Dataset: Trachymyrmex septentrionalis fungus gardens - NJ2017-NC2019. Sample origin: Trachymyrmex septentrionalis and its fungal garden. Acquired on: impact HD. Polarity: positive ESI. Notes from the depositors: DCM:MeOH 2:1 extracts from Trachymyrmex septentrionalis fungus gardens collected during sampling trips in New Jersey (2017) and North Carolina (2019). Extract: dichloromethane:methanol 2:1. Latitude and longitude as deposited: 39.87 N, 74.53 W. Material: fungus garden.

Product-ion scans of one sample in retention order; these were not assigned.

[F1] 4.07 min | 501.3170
<peak_mz>501.316 499.301 485.319 483.306 467.308 465.295 457.322 457.291 455.311 439.317 249.132 219.118 205.138 203.125 193.102 189.144 187.128 185.110 175.126 173.110 171.093 161.108 159.091 147.090 145.074 133.074 121.072 119.055</peak_mz>
<rel_int>100 66 67 50 28 30 35 29 34 26 27 29 29 38 37 27 58 24 32 59 30 32 51 38 29 26 33 38</rel_int>

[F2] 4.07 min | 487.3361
<peak_mz>487.338 485.284 471.301 469.293 441.330 235.151 233.135 215.124 205.139 203.125 201.142 199.127 189.143 187.126 185.109 175.124 173.109 171.094 161.108 161.071 159.092 149.106 147.089 145.073 135.052 133.073 119.055 107.052</peak_mz>
<rel_int>100 14 11 14 14 10 16 11 11 10 14 11 18 16 11 14 24 12 13 12 16 16 12 16 10 19 13 11</rel_int>

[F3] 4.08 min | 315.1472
<peak_mz>315.148 271.189 269.134 227.122 213.072 209.112 201.070 200.057 199.054 188.055 187.053 173.038 171.058 159.055 157.038 149.074 147.089 145.039 143.058 137.068 133.075 123.051 121.070 119.053 117.040 93.037 91.019 79.016</peak_mz>
<rel_int>8 3 6 5 32 4 3 3 19 12 100 5 16 9 9 3 4 9 3 3 4 3 3 3 3 3 5 4</rel_int>

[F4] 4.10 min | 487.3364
<peak_mz>487.339 485.285 441.333 423.283 233.136 217.139 215.123 205.139 199.128 189.142 187.125 185.111 177.142 175.125 175.088 173.109 171.094 163.124 161.108 159.092 147.091 145.075 135.088 133.073 131.057 121.070 119.056 107.053</peak_mz>
<rel_int>100 25 20 13 14 14 14 19 18 36 32 14 14 34 20 35 14 13 27 27 21 16 26 16 14 13 14 14</rel_int>

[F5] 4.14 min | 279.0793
<peak_mz>279.080 220.042 219.038 202.031 201.026 173.027 154.050 133.074 109.076 105.036 93.035 91.019</peak_mz>
<rel_int>89 12 74 11 100 14 4 3 3 4 3 3</rel_int>

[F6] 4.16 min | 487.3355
<peak_mz>487.336 485.323 485.279 471.273 469.326 469.290 233.136 201.143 189.142 189.105 187.127 185.110 177.068 175.124 173.109 171.093 161.108 159.092 149.105 147.090 145.074 135.088 133.072 121.071 119.055 109.069 107.054 105.037</peak_mz>
<rel_int>100 30 25 20 34 23 25 28 37 23 31 25 26 45 23 21 29 28 21 27 27 27 41 31 22 29 27 26</rel_int>

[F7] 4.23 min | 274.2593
<peak_mz>274.259 257.251 256.247 231.232 230.230 155.032 135.091 133.074 106.054 102.060 91.019 89.044 88.040 84.924 79.016 71.047 70.027</peak_mz>
<rel_int>100 3 23 1 4 1 1 1 8 4 1 1 11 1 1 1 3</rel_int>

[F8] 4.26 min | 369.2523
<peak_mz>369.252 367.235 335.202 249.128 184.052 163.087 159.092 137.066 109.068 107.055 105.039 95.053 91.018</peak_mz>
<rel_int>100 20 2 2 2 1 2 2 1 2 2 2 2</rel_int>

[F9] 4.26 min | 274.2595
<peak_mz>274.259 257.252 256.247 231.231 230.232 229.055 212.215 173.106 149.106 106.054 102.058 91.020 88.040 70.026</peak_mz>
<rel_int>100 2 14 1 4 1 3 1 1 10 6 1 9 4</rel_int>

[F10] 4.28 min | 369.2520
<peak_mz>369.252 367.234 335.205 185.114 177.069 157.074 145.075 131.059</peak_mz>
<rel_int>100 17 2 1 1 2 1 1</rel_int>

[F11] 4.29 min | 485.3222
<peak_mz>485.322 483.303 483.270 440.317 439.314 421.304 409.298 251.150 233.135 215.125 205.139 191.122 189.142 188.130 187.126 185.112 177.139 175.124 173.108 161.110 149.105 149.071 145.074 135.088 133.073 121.071 119.056 107.055</peak_mz>
<rel_int>100 7 8 8 14 7 6 6 33 9 19 11 11 8 23 6 6 10 13 7 6 6 8 10 9 6 11 6</rel_int>

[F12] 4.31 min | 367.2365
<peak_mz>367.235 365.219 284.282 199.126 195.078 184.052 171.091 159.092 149.066 133.072 119.057 97.030</peak_mz>
<rel_int>100 21 8 6 7 7 6 7 6 5 6 8</rel_int>

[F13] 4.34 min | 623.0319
<peak_mz>623.033 558.015 541.004 540.004 477.985 475.989 457.977 455.982 415.965 413.970 393.962 391.968 353.945 351.949 331.943 290.914 289.931 269.923</peak_mz>
<rel_int>100 28 10 90 35 21 5 18 13 14 22 4 4 8 12 4 7 4</rel_int>

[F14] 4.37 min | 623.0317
<peak_mz>623.032 558.016 541.007 540.004 477.985 475.989 457.978 455.982 415.966 413.970 395.960 393.963 373.958 353.945 351.950 333.939 331.943 329.947 309.939 291.925 290.914 289.931 287.933 269.923 125.962</peak_mz>
<rel_int>100 29 10 95 37 22 6 19 13 13 5 22 4 4 8 4 11 4 4 4 4 7 4 5 4</rel_int>

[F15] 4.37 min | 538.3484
<peak_mz>521.336 520.338 185.053 184.051 124.970 104.074 86.062</peak_mz>
<rel_int>5 25 6 100 6 15 4</rel_int>

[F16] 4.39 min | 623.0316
<peak_mz>623.032 558.016 541.007 540.004 477.986 475.989 457.979 455.983 415.966 413.969 393.962 373.955 353.944 351.949 331.943 290.915 289.929</peak_mz>
<rel_int>100 29 11 81 33 19 6 16 12 12 18 4 4 6 8 4 5</rel_int>

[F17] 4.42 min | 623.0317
<peak_mz>623.032 558.015 541.008 540.004 477.985 475.990 457.979 455.983 415.966 413.970 393.964 391.966 373.957 353.944 351.950 333.938 331.943 329.949 311.935 291.925 290.914 289.930 287.933 269.923 248.964</peak_mz>
<rel_int>100 29 10 92 33 20 6 18 15 15 23 4 4 5 9 4 12 5 4 4 4 7 4 5 4</rel_int>

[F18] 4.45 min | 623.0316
<peak_mz>623.032 559.017 558.016 541.007 540.004 478.985 477.986 475.990 457.978 455.983 415.966 413.969 393.964 373.953 353.947 351.952 331.944 289.930 269.921</peak_mz>
<rel_int>100 4 30 9 88 4 33 18 4 18 11 10 17 4 4 8 9 5 4</rel_int>

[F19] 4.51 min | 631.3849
<peak_mz>471.336 470.331 469.327 467.309 452.323 451.312 439.342 438.338 437.335 424.322 423.319 406.312 405.304 353.239 317.198 293.185 271.188 249.131 235.151 233.137 217.143 215.125 205.138 189.143 187.127 177.142 175.122</peak_mz>
<rel_int>8 35 100 3 2 4 4 13 40 4 10 2 3 2 2 2 2 3 5 5 4 3 3 6 2 3 3</rel_int>

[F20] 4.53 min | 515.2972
<peak_mz>515.294 513.293 512.335 497.291 470.290 469.292 452.282 451.277 442.298 441.296 423.288 400.286 399.283 235.156 199.126 193.100 190.027 189.143 184.053 175.126 173.111 165.101 162.030 147.091 137.105 135.088 121.070 109.068</peak_mz>
<rel_int>62 22 21 12 16 100 9 11 9 30 14 12 22 9 9 36 27 12 11 10 10 15 14 11 9 12 11 10</rel_int>

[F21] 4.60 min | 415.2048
<peak_mz>184.050 135.052 133.037 129.026 120.059 119.055 117.038 107.054 91.019 79.017</peak_mz>
<rel_int>2 23 2 2 14 100 2 10 3 2</rel_int>

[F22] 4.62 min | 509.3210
<peak_mz>509.320 507.304 185.110 133.072 123.087 119.056 97.030</peak_mz>
<rel_int>100 94 3 3 2 2 2</rel_int>

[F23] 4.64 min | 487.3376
<peak_mz>487.337 485.322 469.324 468.315 467.311 452.318 451.314 441.329 433.302 423.317 405.307 251.147 235.152 233.135 217.139 215.124 205.140 199.127 189.141 187.125 175.126 173.109 161.107 161.071 147.091 133.073 121.070 119.056</peak_mz>
<rel_int>92 100 10 6 18 6 14 11 5 7 7 6 5 8 7 11 5 6 14 10 12 10 6 4 5 7 6 6</rel_int>

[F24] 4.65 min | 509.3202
<peak_mz>509.318 507.304 506.348 506.299 189.145 184.049 121.072 119.057 95.051</peak_mz>
<rel_int>50 100 2 2 2 3 3 3 2</rel_int>

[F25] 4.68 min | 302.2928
<peak_mz>302.293 285.289 284.279 107.054 106.053 105.037 88.041 70.027</peak_mz>
<rel_int>100 3 20 4 4 4 6 3</rel_int>

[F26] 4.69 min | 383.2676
<peak_mz>383.269 381.247 221.098 151.052 137.031 121.073</peak_mz>
<rel_int>100 29 5 3 4 4</rel_int>

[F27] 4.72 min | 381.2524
<peak_mz>381.252 379.199 349.223 307.145 225.091 209.091 195.081 173.109 113.065 107.055 93.036 83.049</peak_mz>
<rel_int>100 3 3 3 4 4 4 3 3 5 2 4</rel_int>

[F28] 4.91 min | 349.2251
<peak_mz>349.224 347.207 347.169 131.056 123.050 121.074 95.053 93.037</peak_mz>
<rel_int>100 21 5 6 6 6 6 11</rel_int>

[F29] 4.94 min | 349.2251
<peak_mz>349.225 347.209 249.167 184.053 145.078 133.070 123.086 107.053 95.049</peak_mz>
<rel_int>100 10 8 5 4 3 3 5 4</rel_int>

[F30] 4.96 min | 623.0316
<peak_mz>623.031 558.015 541.007 540.004 477.986 475.989 457.978 455.982 415.965 413.970 395.962 393.962 353.945 351.950 331.944 290.915 289.929 287.934 269.923</peak_mz>
<rel_int>100 30 9 90 36 21 6 18 13 15 4 20 5 7 11 4 6 4 4</rel_int>

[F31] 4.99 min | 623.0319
<peak_mz>623.032 558.015 541.006 540.004 478.982 477.986 475.990 457.977 455.982 415.965 413.970 395.957 393.963 373.955 353.944 351.951 331.943 311.937 291.923 290.913 289.929 287.933 269.923</peak_mz>
<rel_int>100 30 10 91 4 37 21 5 17 12 11 4 21 5 4 8 11 4 4 5 7 4 4</rel_int>

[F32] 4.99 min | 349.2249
<peak_mz>349.224 347.211 235.112 221.095 109.074</peak_mz>
<rel_int>100 22 7 27 6</rel_int>

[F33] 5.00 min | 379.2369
<peak_mz>379.238 377.256 279.144 221.096 209.094 184.052 109.070 83.049</peak_mz>
<rel_int>100 10 19 9 14 27 5 8</rel_int>

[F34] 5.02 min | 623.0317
<peak_mz>623.032 558.015 541.007 540.004 478.978 477.986 475.990 457.978 455.983 415.965 413.969 395.958 393.963 373.956 353.945 352.933 351.950 349.956 331.943 329.947 289.930 287.934 269.921</peak_mz>
<rel_int>100 32 12 96 4 35 21 7 20 14 14 4 22 4 5 4 9 4 12 4 7 4 4</rel_int>

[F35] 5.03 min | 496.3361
<peak_mz>496.335 494.330 493.323 479.320 478.322 379.236 335.182 314.264 313.263 281.120 246.138 221.104 209.059 199.129 187.128 185.052 184.051 183.094 165.104 159.091 145.075 143.060 135.089 124.971 109.071 105.076 104.075 86.061</peak_mz>
<rel_int>19 16 23 3 5 2 3 3 4 3 2 3 3 2 2 4 100 2 2 3 2 2 2 8 4 2 28 2</rel_int>

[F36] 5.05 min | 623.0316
<peak_mz>623.032 558.015 541.006 540.004 477.986 475.989 457.981 455.983 415.965 413.971 393.963 373.956 353.946 351.951 331.943 290.914 289.930 269.921</peak_mz>
<rel_int>100 26 10 85 32 19 4 14 10 12 19 4 5 7 11 4 6 4</rel_int>

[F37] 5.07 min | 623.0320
<peak_mz>623.032 559.018 558.015 541.007 540.004 477.986 475.990 457.979 455.982 415.965 413.970 395.956 393.963 373.955 353.946 351.949 331.944 289.929 287.932 269.922</peak_mz>
<rel_int>100 4 29 9 88 34 20 6 17 13 12 5 19 4 4 9 10 7 4 4</rel_int>

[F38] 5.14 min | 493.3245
<peak_mz>493.324 491.307 490.299 261.202 217.105 211.130 209.059 189.144 165.069 159.095 137.102 123.088 109.069 107.052 97.066</peak_mz>
<rel_int>100 15 6 4 4 4 5 5 4 6 4 7 7 4 4</rel_int>

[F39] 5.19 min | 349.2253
<peak_mz>349.226 347.253 216.133 195.079 107.053</peak_mz>
<rel_int>100 7 5 11 7</rel_int>

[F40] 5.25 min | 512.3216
<peak_mz>512.321 510.340 509.809 509.320 479.297 471.337 425.225 312.281 221.119 184.051 177.089 155.076 144.047 140.040 133.058 120.049 119.057 109.068 104.075 89.025</peak_mz>
<rel_int>100 4 1 3 1 1 1 1 1 3 1 1 1 1 1 1 1 1 1 2</rel_int>

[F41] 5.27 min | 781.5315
<peak_mz>781.532 779.465 484.304 483.303 482.329 481.291 322.234 321.228 317.196 184.050 133.057</peak_mz>
<rel_int>100 1 1 1 1 2 1 3 1 1 1</rel_int>

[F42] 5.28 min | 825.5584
<peak_mz>825.559 823.562 823.480 823.445 822.502 497.288 483.357 483.298 467.307 465.292 349.225 343.209 321.226 313.260 245.119 227.109 185.055 184.051</peak_mz>
<rel_int>100 1 1 1 1 1 1 1 1 1 1 1 1 1 1 1 1 7</rel_int>

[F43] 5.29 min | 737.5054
<peak_mz>737.505 437.185 184.050</peak_mz>
<rel_int>100 1 1</rel_int>

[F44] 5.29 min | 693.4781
<peak_mz>693.478 349.225 184.051</peak_mz>
<rel_int>100 1 1</rel_int>

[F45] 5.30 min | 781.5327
<peak_mz>781.532 779.462 483.305 482.287 481.288 321.228 184.051</peak_mz>
<rel_int>100 1 2 1 1 1 1</rel_int>

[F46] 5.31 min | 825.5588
<peak_mz>825.558 823.532 823.478 822.537 822.483 821.475 529.315 498.289 497.305 484.364 483.366 483.304 481.281 465.293 385.201 351.243 337.211 321.230 314.266 313.262 246.126 245.121 227.110 189.089 184.051 177.101 171.076 125.068</peak_mz>
<rel_int>100 1 1 1 1 1 1 1 1 1 5 2 1 1 1 1 1 1 2 10 1 10 5 1 11 1 2 1</rel_int>

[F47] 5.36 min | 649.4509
<peak_mz>649.451 647.415 647.370 466.372 353.254 352.242 351.243 337.223 333.197 279.214 207.077 201.093 185.053 184.050 167.044 147.093 123.051</peak_mz>
<rel_int>100 1 1 1 1 1 1 1 1 1 3 1 1 11 1 1 1</rel_int>

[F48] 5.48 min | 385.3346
<peak_mz>385.334 324.313 312.299 311.296 310.299 294.268 293.277 292.287 282.301 269.287 268.284 149.106 135.089 123.088 121.071 111.085 109.070 107.054 103.018 100.041 97.067 97.032 96.048 95.052 93.035 83.050 81.033 69.031</peak_mz>
<rel_int>18 5 5 26 57 5 10 37 11 20 100 14 8 4 11 8 9 8 5 4 14 13 4 12 6 9 7 5</rel_int>

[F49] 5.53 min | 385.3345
<peak_mz>385.335 325.301 324.317 311.294 310.299 293.271 292.286 282.303 275.256 269.287 268.285 149.107 135.087 123.089 121.070 111.084 109.070 103.018 97.067 97.031 96.048 95.053 93.035 85.004 83.050 82.030 81.031 71.046</peak_mz>
<rel_int>11 5 7 20 51 10 28 5 5 17 100 7 4 11 4 5 13 11 14 8 9 9 11 4 10 5 4 7</rel_int>

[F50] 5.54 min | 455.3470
<peak_mz>455.348 453.332 437.341 435.316 303.217 233.133 203.158 201.144 189.142 175.125 173.111 163.125 161.107 161.070 159.091 149.104 149.071 147.089 137.103 135.090 135.052 133.074 123.050 121.071 119.055 109.070 105.037 95.052</peak_mz>
<rel_int>100 8 9 10 10 12 18 10 14 23 9 14 16 7 10 9 9 23 8 10 8 14 8 22 12 9 12 14</rel_int>

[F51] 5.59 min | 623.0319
<peak_mz>623.031 558.014 541.005 540.004 477.985 475.989 457.980 455.983 415.965 413.970 395.959 393.963 353.947 351.950 331.944 329.946 290.915 289.930 269.921</peak_mz>
<rel_int>100 29 11 95 33 19 5 18 12 12 4 19 4 7 13 4 4 8 5</rel_int>
